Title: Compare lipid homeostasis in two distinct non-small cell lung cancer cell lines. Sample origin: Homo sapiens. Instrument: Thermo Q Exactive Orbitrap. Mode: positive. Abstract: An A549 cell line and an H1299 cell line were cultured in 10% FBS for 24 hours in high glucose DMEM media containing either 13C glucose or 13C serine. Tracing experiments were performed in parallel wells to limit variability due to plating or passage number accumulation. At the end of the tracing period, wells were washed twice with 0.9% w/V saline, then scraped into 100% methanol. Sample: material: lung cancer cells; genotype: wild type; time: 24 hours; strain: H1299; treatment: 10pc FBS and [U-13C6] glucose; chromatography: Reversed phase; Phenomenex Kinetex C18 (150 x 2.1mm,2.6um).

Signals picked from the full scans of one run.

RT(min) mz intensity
7.16 509.3833 9.6e5
7.16 507.3766 8.0e5
7.16 511.3900 7.5e5
7.16 506.3732 5.5e5
7.16 505.3697 4.9e5
7.16 291.3386 4.8e5
7.16 513.3967 3.6e5
7.17 311.1791 1.9e6
7.17 308.3431 8.6e5
7.17 508.3799 6.5e5
7.17 518.3219 5.9e5
7.17 284.3311 4.5e5
7.17 504.3662 3.9e5
7.18 302.3053 5.4e5
7.22 424.3632 1.9e6
7.23 315.1743 1.1e6
7.23 546.3557 5.0e5
7.24 352.2280 3.8e5
7.29 348.2744 4.9e5
7.30 399.3581 1.2e6
7.32 323.1755 1.9e6
7.33 380.3370 1.0e6
7.33 363.3105 9.8e5
7.33 570.3557 8.3e5
7.34 307.2119 4.8e5
7.36 258.2792 5.9e5
7.38 311.1794 3.0e6
7.38 399.2506 7.7e5
7.38 530.3620 4.3e5
7.38 509.3835 2.6e6
7.38 507.3768 2.3e6
7.38 511.3902 2.1e6
7.38 506.3735 1.9e6
7.38 505.3701 1.5e6
7.38 510.3868 1.5e6
7.38 504.3667 1.4e6
7.38 513.3969 1.1e6
7.38 521.3320 1.0e6
7.38 503.3633 7.8e5
7.38 531.3653 5.0e5
7.38 529.3586 4.6e5
7.38 533.3721 3.8e5
7.38 527.3521 3.1e5
7.38 532.3689 3.0e5
7.38 491.2925 3.0e5
7.39 508.3802 2.0e6
7.39 502.3599 8.8e5
7.39 390.1700 5.7e5
7.39 528.3553 4.4e5
7.39 534.2958 4.0e5
7.39 526.3487 3.0e5
7.40 411.2870 3.7e5
7.41 372.1594 6.8e5
7.41 583.3243 4.2e5
7.41 586.3343 3.5e5
7.42 533.3923 3.6e5
7.43 544.3376 1.7e6
7.43 547.3477 9.5e5
7.43 546.3554 8.7e5
7.43 535.3990 4.5e5
7.43 534.3957 4.3e5
7.43 532.3890 3.9e5
7.43 537.4058 3.6e5
7.43 528.3086 3.4e5
7.43 531.3186 3.1e5
7.44 536.4024 3.3e5
7.45 319.2843 1.1e6
7.45 336.3108 4.4e5
7.45 360.3624 2.7e6
7.45 526.3141 1.5e6
7.45 570.4576 3.8e5
7.45 548.2960 3.8e5
7.49 454.2928 1.3e6
7.49 356.2616 7.5e5
7.49 417.3363 3.3e5
7.50 336.3259 3.8e5
7.50 482.4051 3.5e5
7.50 285.2423 3.4e5
7.52 502.2904 5.1e5
7.52 504.3083 3.1e5
7.53 480.3085 2.1e6
7.53 353.1301 1.6e6
7.53 297.1637 5.3e5
7.53 483.3184 4.5e5
7.55 526.4314 5.4e5
7.56 323.1751 4.3e5
7.56 492.3237 3.9e5
7.57 475.2972 9.6e5
7.58 275.2581 7.7e5
7.59 346.2739 3.5e5
7.59 344.2616 3.0e5
7.60 438.3788 3.9e5
7.64 547.3475 1.6e6
7.64 535.3990 7.9e5
7.64 537.4056 7.0e5
7.64 536.4023 5.7e5
7.64 532.3888 4.9e5
7.64 539.4124 4.7e5
7.64 531.3854 3.3e5
7.64 530.3821 3.2e5
7.65 544.3374 2.8e6
7.65 482.4051 6.3e5
7.65 534.3956 5.9e5
7.65 533.3922 5.7e5
7.65 289.2013 3.5e5
7.67 537.3688 6.8e5
7.67 327.2529 5.8e5
7.67 360.3522 4.1e5
7.69 351.2067 6.1e5
7.69 411.3582 4.5e5
7.71 545.3610 4.2e5
7.74 660.4689 3.1e5
7.75 483.3187 1.1e6
7.75 502.2907 1.1e6
7.75 330.3366 4.3e5
7.75 716.5523 3.9e5
7.76 438.3790 5.5e5
7.76 473.3250 3.2e5
7.78 473.3401 2.5e6
7.78 433.3313 1.5e6
7.78 495.3218 5.9e5
7.79 650.4395 4.2e5
7.80 384.1934 3.1e5
7.81 379.2381 1.9e6
7.81 250.0864 1.1e6
7.81 362.2115 8.1e5
7.82 403.3055 2.2e6
7.82 425.2872 9.3e5
7.82 672.5261 6.0e5
7.83 434.3389 5.5e5
7.84 498.4166 3.3e5
7.86 499.4197 3.3e5
7.86 360.3521 8.0e5
7.87 394.3527 3.5e5
7.88 642.3639 1.5e6
7.88 480.3449 1.1e6
7.88 664.3459 3.7e5
7.88 694.4655 3.3e5
7.89 620.3819 1.0e6
7.90 497.4125 3.4e5
7.90 495.4053 3.2e5
7.91 628.4996 8.6e5
7.91 553.3427 7.3e5
7.92 514.3813 1.4e6
7.92 482.3608 8.8e5
7.92 510.3562 8.3e5
7.92 485.3706 6.0e5
7.93 457.3289 2.0e6
7.93 399.3258 1.2e6
7.93 485.2899 7.3e5
7.93 502.3166 3.5e5
7.93 435.3471 6.4e5
7.93 473.3031 4.0e5
7.93 381.3152 3.0e5
7.95 567.3431 9.8e5
7.95 589.3250 3.0e5
7.96 530.3243 4.9e5
7.97 391.2843 9.5e5
7.97 313.1587 3.2e5
7.98 420.3191 1.2e6
7.98 333.3128 3.3e5
7.99 674.4841 7.5e5
7.99 679.4396 5.9e5
8.00 584.4735 1.0e6
8.00 410.2936 5.8e5
8.00 441.3080 5.1e5
8.01 438.2980 1.7e6
8.01 517.3039 7.9e5
8.01 509.3453 4.1e5
8.01 455.3294 3.5e5
8.01 504.3896 3.3e5
8.01 325.1587 3.1e5
8.02 346.2166 6.2e5
8.02 472.3342 6.1e5
8.02 333.3000 3.9e5
8.03 378.2064 5.0e5
8.06 360.3521 8.4e5
8.06 514.3555 2.6e6
8.06 532.3660 2.0e6
8.06 496.3445 1.1e6
8.07 554.3479 1.7e6
8.07 576.3298 4.2e5
8.08 554.1764 2.4e6
8.08 355.0700 5.5e5
8.08 537.1497 3.8e5
8.12 540.4474 1.2e6
8.14 301.2115 2.4e6
8.14 430.3893 1.3e6
8.15 523.3609 6.8e5
8.15 508.3766 3.7e5
8.15 303.2319 3.7e5
8.16 300.2898 3.1e5
8.16 255.2320 3.0e5
8.17 346.2167 6.7e5
8.20 546.3536 4.7e5
8.21 524.3713 2.1e6
8.21 271.2058 1.6e6
8.22 496.4211 1.2e6
8.23 693.4554 8.6e5
8.23 353.3415 3.1e5
